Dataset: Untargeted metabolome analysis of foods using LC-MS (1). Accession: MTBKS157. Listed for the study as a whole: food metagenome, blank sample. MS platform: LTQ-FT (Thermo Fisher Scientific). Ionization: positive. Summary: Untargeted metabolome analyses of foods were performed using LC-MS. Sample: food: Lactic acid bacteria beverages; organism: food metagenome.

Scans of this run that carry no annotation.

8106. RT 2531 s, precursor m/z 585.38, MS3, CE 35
msms <- data.frame(masses = c(209.1159, 226.1267, 355.1579, 426.2477, 437.2855, 454.2381, 498.3848, 539.3556, 567.3271, 568.4046),
  heights = c(3, 10, 25, 9, 3, 100, 2, 3, 13, 12))

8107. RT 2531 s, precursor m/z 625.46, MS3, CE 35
msms <- data.frame(masses = c(227.2542, 455.3400, 496.2582, 508.1349, 526.1690, 580.6339, 590.3870, 597.5152, 607.2640, 608.4271),
  heights = c(8, 9, 9, 10, 12, 8, 30, 36, 53, 100))

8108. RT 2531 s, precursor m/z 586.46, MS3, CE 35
msms <- data.frame(masses = c(226.1537, 355.1561, 355.8262, 356.4863, 427.3460, 438.4244, 454.2757, 455.3411, 568.6853, 569.4072),
  heights = c(8, 25, 7, 13, 13, 5, 55, 100, 15, 7))

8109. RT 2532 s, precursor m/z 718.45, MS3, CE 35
msms <- data.frame(masses = c(498.1329, 516.2997, 534.3738, 568.8452, 569.7004, 587.2763, 605.3313, 682.4375, 690.5280, 700.4101),
  heights = c(11, 24, 49, 9, 7, 10, 9, 20, 17, 100))

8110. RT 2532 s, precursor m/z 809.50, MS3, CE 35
msms <- data.frame(masses = c(369.3541, 405.3430, 422.2851, 462.4417, 503.4629, 511.6123, 566.3870, 598.5136, 695.4573, 792.2817),
  heights = c(5, 7, 9, 9, 8, 6, 12, 100, 22, 9))

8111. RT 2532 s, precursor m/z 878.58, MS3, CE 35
msms <- data.frame(masses = c(480.2252, 502.1531, 609.4976, 616.5097, 617.3758, 634.4283, 746.4772, 781.5928, 860.5264, 861.6094),
  heights = c(5, 4, 7, 2, 17, 100, 8, 4, 7, 22))

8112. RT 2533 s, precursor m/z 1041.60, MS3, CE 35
msms <- data.frame(masses = c(474.4676, 484.6816, 502.5533, 634.4888, 764.6045, 781.4081, 909.5179, 927.6823, 1023.8231, 1024.4879),
  heights = c(51, 10, 11, 100, 22, 15, 32, 16, 63, 93))

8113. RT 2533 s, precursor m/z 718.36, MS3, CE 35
msms <- data.frame(masses = c(516.1971, 534.3372, 551.4215, 569.1867, 587.2051, 603.3027, 629.2573, 682.3740, 690.5675, 700.3474),
  heights = c(8, 58, 5, 25, 16, 9, 7, 24, 9, 100))

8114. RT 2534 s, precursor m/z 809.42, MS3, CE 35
msms <- data.frame(masses = c(388.2321, 405.3203, 422.1659, 462.3053, 566.1797, 580.4523, 598.4185, 660.2619, 695.4533, 791.5783),
  heights = c(5, 5, 8, 6, 7, 5, 100, 6, 16, 15))

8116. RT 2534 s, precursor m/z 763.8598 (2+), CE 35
msms <- data.frame(masses = c(598.4069, 697.9847, 718.4529, 809.4249, 892.3987, 896.4979, 922.4256, 929.4164, 1124.6361, 1139.6809),
  heights = c(19, 16, 100, 96, 25, 69, 12, 27, 13, 44))

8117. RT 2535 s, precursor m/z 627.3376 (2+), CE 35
msms <- data.frame(masses = c(213.1055, 331.1925, 376.1931, 439.8068, 521.4289, 592.3928, 634.5065, 878.4938, 879.5684, 1041.6674),
  heights = c(4, 12, 13, 10, 95, 7, 5, 100, 25, 17))

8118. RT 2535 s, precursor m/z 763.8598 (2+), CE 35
msms <- data.frame(masses = c(598.4420, 718.3428, 719.3852, 809.4310, 810.5277, 896.9610, 922.6143, 929.4048, 1139.5696, 1140.6470),
  heights = c(28, 96, 14, 100, 15, 15, 15, 36, 35, 13))
